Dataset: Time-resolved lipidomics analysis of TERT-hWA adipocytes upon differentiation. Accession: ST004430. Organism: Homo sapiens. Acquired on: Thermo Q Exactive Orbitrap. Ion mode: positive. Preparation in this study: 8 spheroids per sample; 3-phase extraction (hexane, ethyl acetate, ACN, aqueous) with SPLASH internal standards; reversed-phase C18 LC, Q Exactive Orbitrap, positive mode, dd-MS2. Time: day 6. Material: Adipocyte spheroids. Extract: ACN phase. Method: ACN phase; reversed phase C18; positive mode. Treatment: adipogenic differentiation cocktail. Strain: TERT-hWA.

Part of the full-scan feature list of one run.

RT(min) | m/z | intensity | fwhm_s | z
27.12 | 251.1634 | 1.1e5 | 830 | -
27.12 | 377.2690 | 7.2e4 | 346 | -
27.12 | 774.2738 | 6.6e4 | 418 | -
27.12 | 299.1849 | 5.3e4 | 66 | -
27.12 | 338.3419 | 5.2e4 | 26 | -
27.12 | 322.2228 | 5.1e4 | 16 | -
27.12 | 297.2056 | 4.6e4 | 40 | -
27.16 | 317.3053 | 9.8e4 | 721 | -
27.16 | 276.2173 | 8.2e4 | 1046 | -
27.16 | 497.3980 | 7.0e4 | 45 | -
27.16 | 267.2686 | 6.6e4 | 87 | -
27.16 | 495.8342 | 6.1e4 | 87 | -
27.16 | 286.2742 | 5.8e4 | 79 | -
27.21 | 362.2166 | 1.4e5 | 840 | -
27.21 | 527.4354 | 1.4e5 | 875 | -
27.21 | 332.0058 | 1.1e5 | 524 | -
27.21 | 386.9189 | 7.9e4 | 190 | -
27.21 | 448.3507 | 7.7e4 | 537 | -
27.21 | 357.9192 | 7.6e4 | 323 | -
27.21 | 594.6024 | 6.8e4 | 148 | -
27.21 | 463.1313 | 6.3e4 | 68 | -
27.21 | 292.1757 | 6.1e4 | 26 | -
27.21 | 355.1733 | 5.5e4 | 53 | -
27.21 | 290.2773 | 5.4e4 | 55 | -
27.25 | 433.3316 | 1.2e5 | 561 | -
27.25 | 262.1652 | 1.2e5 | 1000 | -
27.25 | 376.2333 | 8.8e4 | 694 | -
27.29 | 362.2271 | 6.0e4 | 63 | -
27.29 | 307.3041 | 4.9e4 | 37 | -
27.34 | 265.1800 | 1.3e5 | 606 | -
27.34 | 628.5000 | 1.1e5 | 904 | -
27.34 | 422.2902 | 9.6e4 | 803 | -
27.34 | 268.1756 | 8.6e4 | 665 | -
27.34 | 274.1885 | 8.1e4 | 468 | -
27.34 | 388.8593 | 7.2e4 | 238 | -
27.34 | 391.2582 | 6.8e4 | 458 | -
27.34 | 319.2844 | 6.0e4 | 227 | -
27.34 | 360.2014 | 5.4e4 | 37 | -
27.34 | 555.1770 | 5.2e4 | 32 | -
27.34 | 279.1433 | 4.7e4 | 21 | -
27.38 | 281.1652 | 1.3e5 | 641 | -
27.38 | 256.2637 | 1.3e5 | 824 | -
27.38 | 302.1964 | 1.1e5 | 1075 | -
27.38 | 531.4779 | 8.1e4 | 304 | -
27.38 | 285.2426 | 7.7e4 | 838 | -
27.38 | 321.2404 | 7.7e4 | 694 | -
27.38 | 407.2794 | 7.0e4 | 368 | -
27.38 | 328.2484 | 6.3e4 | 145 | -
27.42 | 402.3580 | 6.2e4 | 61 | -
27.42 | 408.3323 | 4.8e4 | 53 | -
27.47 | 265.1420 | 1.0e5 | 867 | -
27.47 | 316.1753 | 8.2e4 | 553 | -
27.47 | 264.9100 | 7.9e4 | 201 | -
27.47 | 626.2126 | 7.8e4 | 124 | -
27.47 | 399.2497 | 7.0e4 | 878 | -
27.47 | 367.2102 | 5.6e4 | 34 | -
27.47 | 302.1591 | 5.0e4 | 42 | -
27.51 | 380.2798 | 1.4e5 | 606 | -
27.51 | 272.2224 | 7.5e4 | 466 | -
27.51 | 585.4767 | 5.8e4 | 63 | -
27.51 | 374.2174 | 5.8e4 | 37 | -
27.51 | 353.2301 | 5.8e4 | 129 | -
27.51 | 365.1937 | 5.5e4 | 29 | -
27.51 | 458.8439 | 4.6e4 | 18 | -
27.56 | 257.1902 | 1.5e5 | 476 | -
27.56 | 290.1601 | 1.2e5 | 471 | -
27.56 | 306.1913 | 8.6e4 | 745 | -
27.56 | 348.2020 | 7.4e4 | 362 | -
27.56 | 441.2106 | 6.0e4 | 275 | -
27.56 | 289.1776 | 5.4e4 | 47 | -
27.60 | 320.8715 | 9.0e4 | 280 | -
27.60 | 257.1748 | 7.6e4 | 490 | -
27.60 | 290.9524 | 6.3e4 | 134 | -
27.60 | 353.1937 | 5.8e4 | 16 | -
27.60 | 334.8372 | 5.6e4 | 61 | -
27.60 | 276.2618 | 5.2e4 | 18 | -
27.60 | 429.3191 | 5.1e4 | 24 | -
27.60 | 536.8033 | 4.7e4 | 21 | -
27.64 | 261.2427 | 1.3e5 | 779 | -
27.64 | 495.8346 | 6.0e4 | 18 | -
27.64 | 391.3110 | 5.9e4 | 312 | -
27.64 | 391.3057 | 5.3e4 | 29 | -
27.64 | 389.2686 | 5.3e4 | 21 | -
27.69 | 269.1748 | 1.2e5 | 732 | -
27.69 | 322.8686 | 7.2e4 | 145 | -
27.69 | 277.1779 | 7.1e4 | 910 | -
27.69 | 585.4497 | 7.0e4 | 155 | -
27.69 | 352.2337 | 6.5e4 | 169 | -
27.69 | 601.4719 | 6.3e4 | 60 | -
27.69 | 339.1783 | 5.9e4 | 325 | -
27.69 | 286.1652 | 5.9e4 | 34 | -
27.69 | 336.2381 | 5.1e4 | 37 | -
27.69 | 256.1624 | 5.1e4 | 76 | -
27.73 | 546.3435 | 1.5e5 | 490 | -
27.73 | 301.9006 | 1.1e5 | 601 | -
27.73 | 271.1531 | 1.1e5 | 848 | -
27.73 | 253.2163 | 9.0e4 | 681 | -
27.73 | 268.1991 | 6.2e4 | 113 | -
27.73 | 291.1944 | 6.1e4 | 29 | -
27.73 | 281.2109 | 5.6e4 | 53 | -
27.73 | 253.1207 | 5.0e4 | 21 | -
27.77 | 378.2127 | 1.4e5 | 599 | -
27.77 | 347.8904 | 8.5e4 | 222 | -
27.77 | 292.1757 | 6.5e4 | 92 | -
27.77 | 371.1012 | 5.7e4 | 50 | -
27.77 | 344.1856 | 5.1e4 | 21 | -
27.82 | 314.1962 | 1.5e5 | 638 | -
27.82 | 335.2214 | 1.4e5 | 697 | -
27.86 | 338.2690 | 1.3e5 | 487 | -
27.86 | 298.2458 | 7.3e4 | 169 | -
27.86 | 309.2837 | 7.1e4 | 517 | -
27.86 | 476.4189 | 7.1e4 | 153 | -
27.86 | 278.1601 | 5.3e4 | 32 | -
27.91 | 286.2016 | 8.0e4 | 455 | -
27.91 | 276.1446 | 7.6e4 | 238 | -
27.91 | 256.1548 | 6.6e4 | 16 | -
27.91 | 291.8716 | 6.0e4 | 147 | -
27.95 | 331.2234 | 1.0e5 | 963 | -
27.95 | 303.9851 | 8.7e4 | 349 | -
27.95 | 283.1902 | 8.6e4 | 777 | -
27.95 | 665.4612 | 7.5e4 | 243 | -
27.95 | 538.1460 | 6.3e4 | 87 | -
27.95 | 311.2946 | 5.9e4 | 113 | -
27.95 | 300.2538 | 4.7e4 | 24 | -
27.95 | 341.2675 | 4.4e4 | 18 | -
28.00 | 497.4248 | 9.6e4 | 572 | -
28.00 | 334.8373 | 6.2e4 | 16 | -
28.00 | 688.5218 | 5.9e4 | 26 | -
28.00 | 334.2950 | 5.7e4 | 53 | -
28.00 | 586.4530 | 5.0e4 | 21 | -
28.00 | 287.1475 | 4.9e4 | 32 | -
28.04 | 765.5783 | 1.1e5 | 474 | -
28.04 | 270.2794 | 1.1e5 | 755 | -
28.04 | 257.0998 | 8.0e4 | 822 | -
28.04 | 374.3268 | 7.6e4 | 370 | -
28.04 | 360.2372 | 5.4e4 | 37 | -
28.04 | 378.3212 | 5.3e4 | 45 | -
28.04 | 666.6876 | 4.8e4 | 32 | -
28.08 | 470.2463 | 1.1e5 | 543 | -
28.08 | 462.1470 | 8.9e4 | 174 | -
28.08 | 272.2587 | 6.2e4 | 132 | -
28.08 | 252.0506 | 6.1e4 | 267 | -
28.08 | 353.1940 | 5.8e4 | 50 | -
28.08 | 284.2222 | 5.5e4 | 71 | -
28.08 | 280.1755 | 5.3e4 | 37 | -
28.13 | 300.2020 | 1.5e5 | 1199 | -
28.13 | 267.2319 | 7.0e4 | 232 | -
28.13 | 355.1732 | 7.0e4 | 278 | -
28.13 | 400.8846 | 6.3e4 | 171 | -
28.13 | 297.2056 | 5.6e4 | 39 | -
28.13 | 290.2773 | 5.2e4 | 42 | -
28.13 | 302.1591 | 5.0e4 | 42 | -
28.13 | 322.2227 | 4.8e4 | 24 | -
28.17 | 344.1047 | 1.3e5 | 1255 | -
28.17 | 295.2269 | 1.3e5 | 530 | -
28.17 | 750.5591 | 8.3e4 | 593 | -
28.17 | 305.2453 | 6.9e4 | 103 | -
28.17 | 493.4449 | 6.7e4 | 111 | -
28.17 | 289.1776 | 6.3e4 | 21 | -
28.21 | 427.8470 | 8.1e4 | 790 | -
28.21 | 304.2123 | 6.2e4 | 209 | -
28.21 | 291.1567 | 5.8e4 | 55 | -
28.21 | 389.2686 | 5.4e4 | 42 | -
28.21 | 357.2037 | 5.0e4 | 34 | -
28.26 | 400.8279 | 7.6e4 | 801 | -
28.26 | 326.2543 | 6.5e4 | 95 | -
28.26 | 372.0664 | 4.9e4 | 13 | -
28.30 | 260.1496 | 1.1e5 | 663 | -
28.30 | 364.2334 | 8.5e4 | 604 | -
28.30 | 387.1360 | 6.3e4 | 190 | -
28.30 | 322.2954 | 6.1e4 | 84 | -
28.30 | 371.1012 | 5.5e4 | 50 | -
28.30 | 278.1601 | 5.4e4 | 21 | -
28.30 | 585.4765 | 5.3e4 | 21 | -
28.34 | 289.9318 | 1.3e5 | 280 | -
28.34 | 380.2283 | 7.7e4 | 283 | -
28.34 | 429.8438 | 5.7e4 | 21 | -
28.34 | 307.3042 | 5.1e4 | 42 | -
28.43 | 389.3463 | 8.2e4 | 684 | -
28.43 | 306.2426 | 6.2e4 | 169 | -
28.43 | 628.1938 | 5.6e4 | 63 | -
28.43 | 263.1638 | 5.5e4 | 45 | -
28.43 | 365.1937 | 5.2e4 | 21 | -
28.48 | 274.8816 | 1.2e5 | 809 | -
28.48 | 332.9993 | 1.2e5 | 500 | -
28.48 | 400.2973 | 7.7e4 | 511 | -
28.48 | 420.2599 | 7.4e4 | 599 | -
28.48 | 279.1941 | 5.9e4 | 299 | -
28.48 | 555.1771 | 5.9e4 | 140 | -
28.48 | 524.8345 | 5.8e4 | 93 | -
28.48 | 305.1722 | 5.7e4 | 13 | -
28.48 | 336.2382 | 5.5e4 | 29 | -
28.52 | 258.1704 | 7.6e4 | 888 | -
28.52 | 332.8970 | 6.9e4 | 280 | -
28.52 | 560.4236 | 6.8e4 | 109 | -
28.52 | 468.8726 | 5.8e4 | 60 | -
28.52 | 346.0319 | 5.5e4 | 211 | -
28.52 | 306.2640 | 5.4e4 | 29 | -
28.52 | 638.6566 | 5.3e4 | 40 | -
28.52 | 300.2537 | 4.7e4 | 24 | -
28.56 | 281.2109 | 5.1e4 | 42 | -
28.61 | 277.1415 | 1.3e5 | 503 | -
28.61 | 287.9617 | 1.3e5 | 357 | -
28.61 | 336.2019 | 1.3e5 | 492 | -
28.61 | 326.2688 | 9.8e4 | 585 | -
28.61 | 293.2099 | 7.9e4 | 750 | -
28.61 | 284.3313 | 4.7e4 | 39 | -
28.65 | 352.2481 | 1.4e5 | 556 | -
28.65 | 479.3934 | 1.2e5 | 431 | -
28.65 | 359.8591 | 7.1e4 | 235 | -
28.65 | 646.4597 | 7.1e4 | 201 | -
28.65 | 367.2101 | 5.6e4 | 37 | -
28.70 | 405.2640 | 5.6e4 | 100 | -
28.70 | 269.0745 | 5.6e4 | 53 | -
28.74 | 425.9068 | 7.4e4 | 296 | -
28.74 | 316.2120 | 6.6e4 | 198 | -
28.74 | 493.8945 | 5.3e4 | 16 | -
28.74 | 325.2925 | 5.1e4 | 26 | -
28.74 | 287.1474 | 4.9e4 | 18 | -
28.74 | 688.2016 | 4.8e4 | 40 | -
28.74 | 307.1519 | 4.7e4 | 21 | -
28.78 | 339.1417 | 1.4e5 | 766 | -
28.78 | 463.1314 | 6.2e4 | 82 | -
28.78 | 334.2952 | 5.1e4 | 42 | -
28.78 | 276.2618 | 4.7e4 | 29 | -
28.83 | 563.3705 | 7.4e4 | 346 | -
28.83 | 297.2053 | 5.3e4 | 19 | -
28.83 | 659.5138 | 5.2e4 | 48 | -
28.87 | 402.3581 | 7.0e4 | 98 | -
28.87 | 330.2640 | 6.5e4 | 301 | -
28.87 | 257.2114 | 5.5e4 | 13 | -
28.91 | 476.4187 | 7.0e4 | 16 | -
28.91 | 672.5260 | 6.3e4 | 256 | -
28.91 | 286.1651 | 5.9e4 | 71 | -
28.91 | 268.1991 | 5.8e4 | 24 | -
28.91 | 563.8220 | 5.1e4 | 34 | -
28.96 | 366.2641 | 1.3e5 | 511 | -
28.96 | 251.2005 | 1.3e5 | 673 | -
28.96 | 322.2955 | 6.3e4 | 21 | -
28.96 | 300.2169 | 5.8e4 | 77 | -
28.96 | 538.8003 | 4.9e4 | 26 | -
28.96 | 709.8255 | 4.9e4 | 18 | -
29.00 | 332.2066 | 1.4e5 | 732 | -
29.00 | 293.1961 | 9.7e4 | 753 | -
29.00 | 615.4879 | 9.3e4 | 785 | -
29.00 | 464.2933 | 7.7e4 | 681 | -
29.00 | 456.2302 | 6.5e4 | 442 | -
29.00 | 418.2440 | 6.0e4 | 108 | -
29.00 | 253.1207 | 5.7e4 | 48 | -
29.00 | 328.2485 | 5.2e4 | 27 | -
29.00 | 400.2488 | 4.7e4 | 18 | -
29.05 | 344.0349 | 6.3e4 | 122 | -
29.05 | 601.4719 | 5.7e4 | 151 | -
29.05 | 568.3247 | 5.0e4 | 35 | -
29.05 | 520.4374 | 4.9e4 | 16 | -
29.05 | 371.8850 | 4.8e4 | 16 | -
29.09 | 658.5107 | 1.4e5 | 896 | -
29.09 | 276.8786 | 9.8e4 | 647 | -
29.09 | 276.1808 | 7.2e4 | 633 | -
29.09 | 284.3314 | 5.7e4 | 109 | -
29.09 | 364.1754 | 5.6e4 | 13 | -
29.14 | 357.2037 | 5.2e4 | 24 | -
29.14 | 344.2067 | 5.2e4 | 19 | -
29.18 | 310.2005 | 8.3e4 | 407 | -
29.18 | 402.8247 | 7.7e4 | 952 | -
29.18 | 332.8401 | 6.5e4 | 64 | -
29.18 | 286.2742 | 5.5e4 | 29 | -
29.22 | 369.1889 | 1.2e5 | 758 | -
29.22 | 353.1937 | 5.6e4 | 29 | -
29.22 | 439.8723 | 5.3e4 | 48 | -
29.22 | 330.1911 | 5.3e4 | 35 | -
29.27 | 395.3564 | 1.5e5 | 867 | -
29.27 | 293.1729 | 1.3e5 | 798 | -
29.27 | 456.8473 | 7.1e4 | 267 | -
29.27 | 323.1820 | 6.0e4 | 27 | -
29.27 | 269.0744 | 5.8e4 | 27 | -
29.27 | 306.2641 | 5.3e4 | 29 | -
29.27 | 300.2537 | 5.0e4 | 34 | -
29.31 | 468.8155 | 7.3e4 | 158 | -
29.31 | 372.0661 | 6.0e4 | 111 | -
29.31 | 353.2303 | 5.1e4 | 24 | -
29.31 | 350.2178 | 4.7e4 | 13 | -
29.36 | 271.2270 | 8.7e4 | 686 | -
29.40 | 538.1460 | 5.9e4 | 48 | -
29.40 | 478.9272 | 5.4e4 | 40 | -
29.40 | 493.4449 | 5.1e4 | 35 | -
29.45 | 315.1498 | 8.1e4 | 655 | -
29.49 | 320.2434 | 9.1e4 | 548 | -
29.49 | 377.3266 | 7.7e4 | 827 | -
29.49 | 268.1992 | 6.3e4 | 16 | -
29.49 | 299.1847 | 5.2e4 | 32 | -
29.49 | 594.6023 | 4.9e4 | 34 | -
29.49 | 285.2060 | 4.6e4 | 27 | -
29.53 | 297.1312 | 1.1e5 | 636 | -
29.53 | 285.9648 | 1.1e5 | 378 | -
29.53 | 305.1721 | 5.8e4 | 61 | -
29.58 | 351.3303 | 1.0e5 | 769 | -
29.58 | 337.2350 | 9.2e4 | 782 | -
29.62 | 374.0635 | 5.7e4 | 50 | -
29.67 | 300.1809 | 7.0e4 | 206 | -
29.67 | 832.2416 | 6.8e4 | 172 | -
29.67 | 272.2588 | 5.8e4 | 27 | -
29.67 | 290.9525 | 5.3e4 | 58 | -
29.67 | 328.2484 | 4.9e4 | 13 | -
29.71 | 411.1727 | 1.3e5 | 516 | -
29.71 | 541.4510 | 7.3e4 | 862 | -
29.71 | 279.1802 | 6.9e4 | 373 | -
29.71 | 267.2319 | 6.4e4 | 167 | -
29.71 | 493.8942 | 5.9e4 | 48 | -
29.71 | 468.8726 | 5.7e4 | 101 | -
29.71 | 341.2672 | 5.1e4 | 27 | -
29.75 | 320.2070 | 1.0e5 | 630 | -
29.75 | 392.2287 | 7.3e4 | 331 | -
29.75 | 261.1312 | 5.9e4 | 159 | -
29.80 | 478.1787 | 9.7e4 | 816 | -
29.80 | 462.1470 | 9.4e4 | 170 | -
29.80 | 299.2582 | 9.0e4 | 846 | -
29.80 | 368.2923 | 8.2e4 | 553 | -
29.80 | 555.4662 | 6.7e4 | 257 | -
29.80 | 352.2338 | 6.4e4 | 50 | -
29.80 | 563.8221 | 5.2e4 | 61 | -
29.80 | 371.1012 | 4.9e4 | 37 | -
29.84 | 352.3061 | 1.3e5 | 995 | -
29.84 | 499.9051 | 4.7e4 | 16 | -
29.89 | 324.2748 | 1.4e5 | 888 | -
29.89 | 338.2321 | 8.7e4 | 572 | -
29.89 | 291.1567 | 5.8e4 | 53 | -
29.89 | 363.3108 | 5.3e4 | 19 | -
29.93 | 284.2667 | 1.1e5 | 1067 | -
29.93 | 303.2896 | 9.5e4 | 726 | -
29.93 | 316.2120 | 7.0e4 | 103 | -
29.93 | 476.4188 | 5.6e4 | 40 | -
29.93 | 367.2101 | 5.3e4 | 69 | -
29.98 | 304.1757 | 1.1e5 | 657 | -
29.98 | 469.3934 | 1.1e5 | 763 | -
29.98 | 389.1123 | 5.2e4 | 32 | -
29.98 | 287.1475 | 4.8e4 | 34 | -
30.02 | 334.2952 | 4.6e4 | 16 | -
30.06 | 281.1363 | 1.0e5 | 785 | -
30.06 | 626.2124 | 7.3e4 | 149 | -
30.06 | 613.1836 | 6.8e4 | 301 | -
30.11 | 337.1624 | 7.5e4 | 779 | -
30.11 | 585.4495 | 6.2e4 | 183 | -
30.11 | 311.2946 | 5.6e4 | 32 | -
30.11 | 418.2441 | 4.9e4 | 13 | -
30.11 | 263.1636 | 4.9e4 | 40 | -
30.15 | 385.1541 | 8.9e4 | 872 | -
30.15 | 278.1316 | 8.5e4 | 676 | -
30.15 | 628.1937 | 6.4e4 | 167 | -
30.15 | 258.2066 | 4.9e4 | 24 | -
30.20 | 497.3979 | 7.1e4 | 299 | -
30.20 | 322.2955 | 6.0e4 | 53 | -
30.20 | 477.9058 | 5.9e4 | 93 | -
30.20 | 307.3042 | 5.2e4 | 37 | -
30.24 | 349.2371 | 6.9e4 | 341 | -
30.24 | 286.1652 | 5.9e4 | 16 | -
30.24 | 402.3579 | 5.5e4 | 40 | -
30.24 | 536.8034 | 5.4e4 | 32 | -
30.24 | 588.5528 | 5.2e4 | 24 | -
30.29 | 470.8123 | 7.2e4 | 346 | -
30.29 | 253.1049 | 6.7e4 | 686 | -
30.29 | 665.4611 | 5.7e4 | 34 | -
30.33 | 264.9101 | 5.4e4 | 58 | -
30.33 | 302.1591 | 5.1e4 | 19 | -
30.33 | 256.1547 | 4.7e4 | 24 | -
30.37 | 300.2169 | 7.0e4 | 72 | -
30.37 | 252.0506 | 6.4e4 | 90 | -
30.37 | 371.8852 | 5.7e4 | 29 | -
30.42 | 300.1810 | 6.0e4 | 32 | -
30.42 | 307.1518 | 5.6e4 | 77 | -
30.46 | 289.1775 | 6.2e4 | 212 | -
30.46 | 538.8005 | 5.5e4 | 64 | -
30.46 | 359.8591 | 5.4e4 | 61 | -
30.51 | 571.4616 | 1.1e5 | 713 | -
30.51 | 573.8508 | 1.1e5 | 283 | -
30.51 | 351.1781 | 7.7e4 | 270 | -
30.51 | 311.2205 | 7.2e4 | 585 | -
30.51 | 774.2739 | 6.7e4 | 141 | -
30.51 | 818.7814 | 4.8e4 | 21 | -
30.55 | 353.1939 | 6.4e4 | 175 | -
30.59 | 343.1731 | 1.1e5 | 710 | -
30.59 | 288.2253 | 9.0e4 | 447 | -
30.59 | 310.2229 | 8.2e4 | 870 | -
30.59 | 585.4770 | 6.5e4 | 37 | -
30.59 | 267.2685 | 6.0e4 | 252 | -
30.59 | 291.1936 | 4.8e4 | 13 | -
30.64 | 367.1731 | 9.4e4 | 710 | -
30.64 | 328.2484 | 5.9e4 | 56 | -
30.64 | 369.2975 | 5.9e4 | 140 | -
30.64 | 568.3251 | 5.5e4 | 19 | -
30.68 | 381.1889 | 1.0e5 | 798 | -
30.68 | 300.2536 | 5.5e4 | 29 | -
30.73 | 309.1676 | 9.6e4 | 490 | -
30.73 | 255.1211 | 8.6e4 | 732 | -
30.73 | 388.2545 | 7.9e4 | 910 | -
30.73 | 268.1991 | 5.6e4 | 119 | -
30.73 | 688.2010 | 5.5e4 | 16 | -
30.73 | 284.2221 | 5.3e4 | 42 | -
30.73 | 688.5211 | 5.3e4 | 50 | -
30.73 | 295.9425 | 5.2e4 | 13 | -
